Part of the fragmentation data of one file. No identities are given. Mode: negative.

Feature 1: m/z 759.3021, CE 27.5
over 33%: 59.0125 / 149.0599 / 209.0814
8 to 33%: 223.0971
up to 8%: 85.0282 / 147.0805 / 150.0632 / 162.0315 / 177.0549 / 191.0707 / 210.0844 / 519.2020 / 531.2017

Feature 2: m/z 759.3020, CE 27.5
over 33%: 59.0125 / 149.0598 / 209.0812
8 to 33%: 85.0282 / 136.0156 / 151.0391 / 188.0471 / 191.0706 / 203.0706 / 242.0580 / 257.0814 / 339.1231 / 459.1657
up to 8%: 96.9589 / 227.0347 / 399.1444 / 531.2014 / 549.2127

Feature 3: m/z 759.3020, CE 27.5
over 33%: 59.0125 / 149.0598 / 209.0812 / 459.1657
8 to 33%: 85.0282 / 136.0156 / 150.0314 / 151.0392 / 165.0549 / 188.0470 / 191.0704 / 203.0706 / 242.0577 / 257.0814 / 339.1234 / 399.1444 / 549.2123 / 591.2238

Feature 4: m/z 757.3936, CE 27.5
over 33%: 70.8787 / 225.1128 / 277.2169 / 757.3934
8 to 33%: 64.0133 / 79.9128 / 135.9310 / 152.9944 / 207.1004 / 246.7417 / 277.1899 / 307.2941 / 588.2794 / 703.9132

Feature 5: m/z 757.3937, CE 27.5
over 33%: 70.8931 / 70.8963 / 225.1125 / 277.2162 / 461.2023 / 516.9683 / 757.3928
8 to 33%: 59.0130 / 76.0153 / 181.1242 / 292.1246

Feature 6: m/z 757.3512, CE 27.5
over 33%: 59.0125 / 71.0125 / 80.9155 / 101.0231 / 277.2171 / 359.2205 / 397.1347 / 419.1103 / 437.1237 / 697.3290
8 to 33%: 89.0231 / 101.0084 / 102.9874 / 113.0085 / 113.0234 / 345.0669 / 415.1451 / 698.3307

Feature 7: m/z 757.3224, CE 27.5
over 33%: 59.0125 / 149.0598 / 209.0812
8 to 33%: 85.0281 / 191.0705 / 208.0734 / 223.0968 / 355.1539 / 565.2446
up to 8%: 119.0490 / 205.0863 / 210.0845 / 356.1626 / 357.1708 / 415.1763 / 566.2507 / 739.3135 / 757.3211

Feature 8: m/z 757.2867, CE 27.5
over 33%: 59.0125 / 149.0598 / 209.0813
8 to 33%: 547.1980
up to 8%: 61.9868 / 85.0280 / 96.9589 / 146.0361 / 147.0804 / 161.0589 / 165.0545 / 177.0542 / 191.0553 / 210.0840 / 211.1328 / 223.0969 / 225.0765 / 548.2021

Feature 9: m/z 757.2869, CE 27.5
over 33%: 147.0441
8 to 33%: 59.0125 / 119.0490 / 145.0648 / 149.0600 / 189.0547 / 207.0655 / 209.0813
up to 8%: 57.0332 / 96.9589 / 143.0490 / 148.0475 / 163.0756 / 171.0445 / 519.2021 / 529.1860 / 547.2006 / 567.2282

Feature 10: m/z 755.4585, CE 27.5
over 33%: 199.1333 / 277.2171
8 to 33%: 59.0125 / 253.0926 / 278.2206
up to 8%: 71.0125 / 87.0074 / 101.0231 / 181.1226 / 200.1370 / 235.0819 / 459.3464

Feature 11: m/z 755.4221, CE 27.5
over 33%: 169.1225 / 277.2168
8 to 33%: 59.0123 / 171.1013 / 709.4201 / 727.4242
up to 8%: 61.9870 / 74.9646 / 78.9578 / 135.1010 / 135.9396 / 253.0924 / 278.2209 / 281.2721 / 405.2148 / 477.3188 / 526.5073

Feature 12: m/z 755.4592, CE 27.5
over 33%: 199.1333 / 277.2171
8 to 33%: 59.0125 / 181.1223 / 253.0925 / 459.3470
up to 8%: 71.0125 / 89.0230 / 101.0232 / 169.1229 / 200.1362 / 263.2016 / 278.2204

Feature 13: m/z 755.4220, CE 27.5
over 33%: 169.1225 / 277.2172
8 to 33%: 59.0125 / 171.1021 / 278.2204 / 709.4170 / 727.4275
up to 8%: 101.0230 / 123.8634 / 170.1262 / 202.1803 / 229.7509 / 235.0820 / 253.0927 / 276.1978 / 345.1272 / 755.4149

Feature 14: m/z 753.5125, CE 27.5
over 33%: 75.0074 / 693.4905
8 to 33%: 83.0489
up to 8%: 59.0125 / 71.0124 / 72.9918 / 81.0333 / 85.0281 / 135.0439 / 191.0553 / 225.1603 / 675.4786 / 677.4958 / 694.4926

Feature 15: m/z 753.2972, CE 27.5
over 33%: 173.0446 / 191.0553 / 367.1031
8 to 33%: 93.0333 / 134.0363 / 193.0498
up to 8%: 59.0125 / 67.0176 / 71.0124 / 85.0281 / 87.0075 / 111.0441 / 137.0235 / 155.0343 / 192.0588 / 368.1088

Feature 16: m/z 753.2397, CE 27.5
over 33%: 133.0285 / 369.0977
8 to 33%: 59.0125 / 93.0334 / 134.0366 / 135.0444 / 137.0235 / 149.0598 / 173.0448 / 177.0185 / 178.0264 / 179.0341 / 193.0500 / 209.0814 / 370.1014 / 543.1506
up to 8%: 105.0334 / 155.0341

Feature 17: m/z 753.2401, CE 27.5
over 33%: 133.0285 / 369.0976
8 to 33%: 59.0125 / 93.0333 / 134.0365 / 135.0443 / 137.0233 / 173.0447 / 177.0184 / 178.0263 / 179.0340 / 193.0498 / 209.0813 / 543.1513
up to 8%: 105.0334 / 111.0440 / 155.0341 / 370.1013

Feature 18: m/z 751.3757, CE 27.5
over 33%: 59.0125 / 293.2124 / 397.1351 / 415.1451
8 to 33%: 71.0126 / 89.0231 / 101.0233 / 113.0232 / 125.0236 / 235.0820 / 275.2009
up to 8%: 85.0284 / 119.0337 / 161.0443 / 179.0549 / 183.1381 / 211.1329 / 294.2153

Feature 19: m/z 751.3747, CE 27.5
over 33%: 75.0074
up to 8%: 72.9918 / 277.2172 / 397.1350 / 415.1450

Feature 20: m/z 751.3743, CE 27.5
over 33%: 75.0074
up to 8%: 72.9918 / 277.2170 / 397.1348 / 415.1449

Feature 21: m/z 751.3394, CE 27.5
over 33%: 59.0125 / 375.2021
8 to 33%: 71.0126 / 89.0231 / 101.0232 / 113.0233 / 289.1656 / 575.3068
up to 8%: 73.0282 / 85.0281 / 93.0333 / 96.9586 / 133.0285 / 173.0445 / 191.0555 / 369.0977 / 647.3648 / 665.3740

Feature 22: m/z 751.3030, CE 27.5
over 33%: 59.0125 / 71.0125 / 561.2913
8 to 33%: 73.0281 / 85.0282 / 89.0231 / 101.0232 / 113.0233 / 125.0232 / 543.2815 / 579.3021 / 603.3022 / 621.3123
up to 8%: 96.9589 / 150.0313 / 161.0446 / 417.2496 / 562.2942

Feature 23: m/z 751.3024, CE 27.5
over 33%: 59.0125 / 71.0125 / 89.0231 / 101.0232 / 149.0446
8 to 33%: 73.0281 / 85.0281 / 99.0075 / 113.0233 / 119.0338 / 131.0339 / 161.0446 / 191.0555 / 485.2376 / 527.2512 / 647.2916 / 665.3030 / 707.3101

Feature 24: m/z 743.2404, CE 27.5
over 33%: 165.0183 / 180.0419 / 195.0655 / 208.0370 / 223.0606 / 225.0762 / 449.1448
8 to 33%: 149.0234 / 164.0470 / 179.0338 / 193.0133
up to 8%: 137.0234 / 152.0101 / 163.0395 / 179.0701 / 210.0527 / 401.1235 / 743.2371

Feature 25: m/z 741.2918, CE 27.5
over 33%: 59.0125 / 149.0598 / 209.0813
up to 8%: 147.0806 / 210.0848

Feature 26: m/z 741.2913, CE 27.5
over 33%: 59.0125 / 149.0598 / 209.0812
up to 8%: 147.0804 / 150.0635 / 210.0846

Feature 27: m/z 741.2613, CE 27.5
over 33%: 152.0105 / 167.0341
8 to 33%: 59.0125 / 71.0125 / 89.0232 / 108.0205 / 123.0440 / 741.2606
up to 8%: 85.0282 / 101.0232 / 113.0233 / 119.0341 / 161.1329 / 187.1121 / 205.1227 / 393.1556 / 561.1975 / 573.2208

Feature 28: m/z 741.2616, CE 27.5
over 33%: 152.0105 / 167.0341
8 to 33%: 59.0125 / 71.0125 / 89.0231 / 101.0232 / 108.0205 / 113.0234 / 123.0441 / 393.1546 / 537.3278 / 741.2607
up to 8%: 119.0338 / 187.1122 / 191.0554 / 205.1228 / 561.1991 / 573.2185

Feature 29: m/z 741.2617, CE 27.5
over 33%: 152.0105 / 167.0340
8 to 33%: 59.0125 / 71.0125 / 89.0231 / 101.0232 / 108.0205 / 123.0441 / 561.1976 / 741.2612
up to 8%: 85.0282 / 113.0234 / 119.0339 / 161.1325 / 179.0552 / 187.1121 / 205.1230 / 393.1554

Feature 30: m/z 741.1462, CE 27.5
over 33%: 121.0284 / 165.0184
8 to 33%: 59.0125 / 209.1177 / 213.1490 / 277.2173 / 357.0612
up to 8%: 77.0383 / 122.0319 / 141.0160 / 166.0222 / 181.0646 / 183.1380 / 227.1284 / 253.0923 / 291.1969 / 309.2071 / 741.1450

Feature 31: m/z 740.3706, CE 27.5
over 33%: 61.9870

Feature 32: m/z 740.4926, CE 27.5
over 33%: 61.9870
8 to 33%: 680.5054
up to 8%: 59.0125 / 679.5021

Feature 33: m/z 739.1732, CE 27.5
over 33%: 191.0553
8 to 33%: 93.0333 / 173.0446 / 193.0135 / 353.0883 / 369.0816 / 385.0782
up to 8%: 85.0283 / 87.0075 / 121.0284 / 123.0442 / 135.0442 / 139.0391 / 149.0238 / 177.0186 / 179.0339 / 192.0582 / 351.0716

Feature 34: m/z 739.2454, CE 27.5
over 33%: 59.0125 / 73.0281 / 101.0232
8 to 33%: 71.0125 / 83.0126 / 89.0232 / 113.0232 / 149.0446 / 161.0446
up to 8%: 85.0282 / 119.0338 / 125.0231 / 131.0339 / 143.0338 / 221.0656

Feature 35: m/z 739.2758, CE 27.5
over 33%: 59.0125 / 145.0649 / 147.0441 / 149.0598 / 163.0755 / 207.0656 / 209.0813
8 to 33%: 57.0332 / 119.0492
up to 8%: 80.9638 / 87.0075 / 93.0332 / 96.9587 / 143.0490 / 148.0479 / 208.0683 / 210.0843 / 491.3019

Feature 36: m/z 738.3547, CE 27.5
over 33%: 61.9870

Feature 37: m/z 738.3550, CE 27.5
over 33%: 61.9870

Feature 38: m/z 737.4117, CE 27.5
over 33%: 197.1178 / 277.2172 / 737.4112
8 to 33%: 59.0125 / 179.1070
up to 8%: 69.0332 / 71.0125 / 85.0281 / 89.0230 / 101.0232 / 113.0232 / 123.0804 / 125.0961 / 151.1119 / 161.0964 / 241.1072 / 253.0931 / 278.2201

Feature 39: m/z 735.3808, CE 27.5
over 33%: 59.0125 / 71.0125 / 101.0232 / 631.3694 / 649.3801
8 to 33%: 73.0283 / 83.0126 / 85.0283 / 87.0077 / 89.0232 / 96.9589 / 113.0232 / 632.3731 / 691.3893
up to 8%: 99.0077 / 119.0338 / 191.0552 / 487.3275

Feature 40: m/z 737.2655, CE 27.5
over 33%: 207.0293 / 361.1656 / 369.0824
8 to 33%: 121.0285 / 161.0600 / 165.0551 / 206.0214 / 313.1442 / 362.1694
up to 8%: 59.0125 / 109.0283 / 122.0364 / 147.0441 / 162.0679 / 173.0447 / 191.0552 / 298.1210 / 343.1556

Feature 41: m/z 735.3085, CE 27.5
over 33%: 59.0125 / 71.0125 / 545.2963
8 to 33%: 73.0282 / 85.0282 / 89.0232 / 101.0232 / 113.0233 / 125.0234 / 527.2856 / 546.3005 / 559.3123 / 563.3058 / 587.3074 / 605.3180
up to 8%: 83.0126 / 96.9591 / 143.0340

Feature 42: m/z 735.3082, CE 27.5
over 33%: 59.0125 / 527.2859 / 545.2963
8 to 33%: 71.0125 / 73.0281 / 85.0282 / 101.0232 / 113.0233 / 125.0233 / 546.3002 / 563.3077 / 587.3071 / 605.3175
up to 8%: 83.0126 / 89.0232 / 143.0339 / 383.2438 / 559.3121

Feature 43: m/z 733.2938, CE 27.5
over 33%: 59.0125 / 71.0125 / 113.0233 / 543.2803
8 to 33%: 73.0282 / 85.0283 / 89.0231 / 101.0232 / 119.0338 / 161.0450 / 525.2720
up to 8%: 83.0123 / 96.9587 / 143.0344 / 179.0556 / 585.2872 / 629.3481 / 647.3585

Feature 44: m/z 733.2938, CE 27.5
over 33%: 59.0125 / 71.0125 / 113.0233 / 543.2803
8 to 33%: 73.0282 / 85.0283 / 89.0231 / 101.0232 / 119.0338 / 161.0450 / 525.2720
up to 8%: 83.0123 / 96.9587 / 143.0344 / 179.0556 / 585.2872 / 629.3481 / 647.3585

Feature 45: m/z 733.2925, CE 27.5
over 33%: 59.0125 / 543.2805
8 to 33%: 71.0125 / 85.0281 / 89.0232 / 101.0231 / 113.0233 / 525.2696 / 544.2842 / 561.2913 / 603.3021
up to 8%: 73.0281 / 83.0125 / 95.0125 / 125.0232 / 143.0339 / 161.0446 / 585.2924

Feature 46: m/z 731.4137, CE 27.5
over 33%: 61.9870
up to 8%: 70.9176 / 171.1017 / 172.1053 / 277.2178 / 279.2232 / 557.1356

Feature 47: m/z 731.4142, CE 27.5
over 33%: 61.9870 / 69.9508
8 to 33%: 78.9577 / 199.1337 / 277.2170
up to 8%: 87.0028

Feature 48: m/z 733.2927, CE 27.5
over 33%: 59.0125 / 71.0125 / 543.2809
8 to 33%: 73.0282 / 85.0282 / 89.0231 / 101.0232 / 113.0233 / 161.0447 / 525.2713 / 561.2916
up to 8%: 83.0125 / 96.9587 / 119.0340 / 125.0236 / 179.0553 / 585.2908 / 603.3013

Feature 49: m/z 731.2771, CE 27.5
over 33%: 59.0125 / 71.0125 / 523.2546 / 541.2653
8 to 33%: 73.0281 / 85.0282 / 101.0232 / 113.0232 / 542.2676 / 555.2812 / 559.2762 / 583.2758 / 601.2863
up to 8%: 83.0126 / 99.0439 / 125.0232 / 379.2124 / 687.3211

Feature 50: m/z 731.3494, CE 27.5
over 33%: 59.0125 / 71.0125 / 101.0233 / 627.3386 / 645.3489
8 to 33%: 73.0281 / 83.0126 / 85.0282 / 89.0232 / 113.0233 / 119.0338 / 161.0448 / 179.0552 / 483.3348 / 646.3507 / 687.3613
up to 8%: 87.0076 / 483.2916

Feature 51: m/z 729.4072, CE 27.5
over 33%: 59.0125
8 to 33%: 71.0125 / 85.0282 / 101.0231 / 113.0232
up to 8%: 73.0282 / 83.0126 / 89.0231 / 96.9589 / 119.0342 / 125.0233 / 161.0447 / 315.1824 / 481.2737 / 523.2931 / 625.3289 / 627.3400 / 643.3354

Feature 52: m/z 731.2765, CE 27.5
over 33%: 59.0125 / 541.2649
8 to 33%: 71.0125 / 85.0282 / 89.0231 / 101.0232 / 113.0233 / 523.2550 / 555.2803
up to 8%: 73.0281 / 87.0075 / 96.9590 / 119.0339 / 125.0235 / 161.0448 / 559.2759 / 583.2752 / 601.2864

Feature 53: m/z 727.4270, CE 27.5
over 33%: 59.0125 / 169.1225 / 171.1017 / 277.2171 / 727.4274
up to 8%: 71.0124 / 89.0229 / 101.0228 / 127.1119 / 151.1117 / 172.1047 / 213.1118 / 231.1229 / 253.0929 / 278.2203 / 449.2019 / 467.2123 / 709.4175

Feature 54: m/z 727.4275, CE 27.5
over 33%: 171.1018 / 277.2171
8 to 33%: 59.0125
up to 8%: 172.1053 / 253.0923 / 278.2206 / 407.1915

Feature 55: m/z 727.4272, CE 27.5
over 33%: 171.1018 / 277.2170
8 to 33%: 59.0125
up to 8%: 101.0234 / 172.1052 / 235.0819 / 253.0927 / 278.2206

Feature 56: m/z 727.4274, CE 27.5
over 33%: 59.0125 / 169.1225 / 171.1019 / 277.2171 / 727.4271
up to 8%: 71.0125 / 78.9577 / 84.9499 / 89.0232 / 101.0233 / 113.0232 / 151.1117 / 172.1052 / 231.1235 / 235.0821 / 253.0925 / 278.2205 / 709.4148

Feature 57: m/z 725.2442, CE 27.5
over 33%: 175.0028 / 190.0263 / 205.0499 / 367.1029 / 725.2433
8 to 33%: 59.0125 / 71.0125 / 96.9589 / 149.0233 / 164.0469 / 223.0603 / 297.0771 / 309.0757 / 312.1002 / 324.1004 / 327.1233 / 339.1231 / 368.1072

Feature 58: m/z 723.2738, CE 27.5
over 33%: 59.0125 / 71.0125 / 89.0231 / 135.0443 / 179.0342 / 191.0551 / 723.2779
8 to 33%: 85.0282 / 93.0332 / 101.0232 / 113.0233 / 133.0286 / 173.0444 / 187.1121 / 192.0586 / 205.1226 / 249.1131 / 369.0987

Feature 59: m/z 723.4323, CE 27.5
over 33%: 209.1176 / 277.2170
8 to 33%: 227.1283 / 253.0926
up to 8%: 59.0125 / 71.0125 / 83.0489 / 89.0231 / 101.0231 / 163.1119 / 165.1277 / 210.1210 / 235.0820 / 278.2205

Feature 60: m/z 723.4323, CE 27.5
over 33%: 183.1383 / 277.2170 / 723.4316
8 to 33%: 165.1273 / 209.1179 / 278.2203
up to 8%: 59.0125 / 71.0124 / 73.0281 / 89.0233 / 101.0232 / 113.0234 / 184.1416 / 227.1285 / 235.0817 / 253.0923 / 279.2326 / 445.2086

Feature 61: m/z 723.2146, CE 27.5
over 33%: 134.0363 / 178.0264 / 193.0498 / 367.1035 / 561.1581
8 to 33%: 59.0125 / 71.0126 / 89.0231 / 101.0232 / 149.0598 / 160.0158 / 175.0029 / 175.0391 / 190.0264 / 191.0552 / 205.0500 / 223.0608 / 562.1636

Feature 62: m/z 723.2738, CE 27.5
over 33%: 59.0125 / 71.0125 / 89.0231 / 135.0443 / 179.0342 / 191.0551 / 723.2779
8 to 33%: 85.0282 / 93.0332 / 101.0232 / 113.0233 / 133.0286 / 173.0444 / 187.1121 / 192.0586 / 205.1226 / 249.1131 / 369.0987

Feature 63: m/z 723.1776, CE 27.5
over 33%: 135.0440 / 179.0338 / 191.0552 / 353.0878
8 to 33%: 85.0282 / 123.0443 / 133.0284 / 151.0393 / 173.0444 / 177.0185 / 195.0291 / 369.0817
up to 8%: 93.0330 / 111.8718 / 159.1986

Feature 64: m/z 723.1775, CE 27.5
over 33%: 191.0554 / 369.0824
8 to 33%: 93.0333 / 123.0441 / 133.0285 / 173.0446 / 177.0184 / 353.0865
up to 8%: 67.0176 / 71.0125 / 71.0987 / 85.0283 / 87.0073 / 111.0440 / 135.0440 / 192.0587 / 195.0294 / 351.0718

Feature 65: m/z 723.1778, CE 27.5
over 33%: 173.0447 / 191.0553
8 to 33%: 93.0333 / 96.9588 / 123.0440 / 133.0285 / 135.0445 / 151.0389 / 177.0184 / 179.0343 / 195.0288 / 353.0875 / 369.0815
up to 8%: 85.0283 / 111.0441 / 134.0366 / 174.0481 / 193.0499

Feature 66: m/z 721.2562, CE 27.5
over 33%: 59.0125
8 to 33%: 71.0125 / 101.0232 / 279.1449 / 321.1552
up to 8%: 73.0282 / 83.0126 / 85.0282 / 99.0075 / 113.0232 / 161.0446 / 173.0445 / 191.0549 / 261.1335 / 269.1031

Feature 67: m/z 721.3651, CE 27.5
over 33%: 59.0125 / 71.0125 / 263.2015 / 397.1349
8 to 33%: 89.0232 / 101.0232 / 113.0232 / 125.0232 / 235.0812 / 415.1455
up to 8%: 73.0281 / 85.0282 / 87.0076 / 119.0340 / 143.0336 / 161.0451 / 305.0876 / 398.1370

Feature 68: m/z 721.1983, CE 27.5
over 33%: 134.0363 / 173.0446 / 191.0554 / 193.0498 / 367.1038
8 to 33%: 93.0333 / 121.0285 / 135.0443 / 149.0232 / 179.0342 / 193.0136 / 353.0880
up to 8%: 111.0438 / 117.0335 / 137.0237 / 139.0391 / 149.0597 / 194.0533

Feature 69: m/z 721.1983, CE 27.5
over 33%: 135.0441 / 179.0341 / 191.0553
8 to 33%: 59.0125 / 85.0282 / 93.0333 / 173.0446 / 353.0874 / 721.1982
up to 8%: 71.0126 / 87.0076 / 111.0439 / 136.0475 / 161.0233 / 180.0376 / 192.0588 / 367.1031 / 547.1445

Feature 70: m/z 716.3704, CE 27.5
over 33%: 61.9870

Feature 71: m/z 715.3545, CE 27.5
over 33%: 59.0125 / 71.0125 / 611.3434 / 629.3535
8 to 33%: 73.0282 / 85.0282 / 89.0232 / 96.9589 / 101.0231 / 113.0233 / 119.0339 / 612.3425 / 630.3573
up to 8%: 87.0076 / 95.0125 / 143.0336 / 467.3003 / 671.3741

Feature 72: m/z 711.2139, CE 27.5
over 33%: 59.0125 / 149.0235 / 164.0468 / 223.0607 / 679.2341
8 to 33%: 70.0119 / 71.0125 / 85.0282 / 89.0231 / 101.0233 / 149.0442 / 158.0232 / 190.0502 / 224.0639 / 269.1028 / 337.1182 / 355.1030
up to 8%: 121.0283

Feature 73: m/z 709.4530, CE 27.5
over 33%: 213.1489 / 277.2170
8 to 33%: 183.1383 / 195.1383 / 253.0925
up to 8%: 59.0125 / 71.0125 / 89.0232 / 101.0231 / 214.1525 / 278.2205 / 473.3630

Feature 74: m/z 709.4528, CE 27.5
over 33%: 213.1489 / 277.2170
8 to 33%: 183.1382 / 195.1383 / 253.0925
up to 8%: 59.0125 / 71.0125 / 89.0232 / 101.0232 / 214.1523 / 235.0817 / 278.2206

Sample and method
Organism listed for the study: Hemerocallis fulva
MS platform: Q Exactive
Project: Reference metabolome of Hemerocallis fulva, several tissues, redundant spectra removed
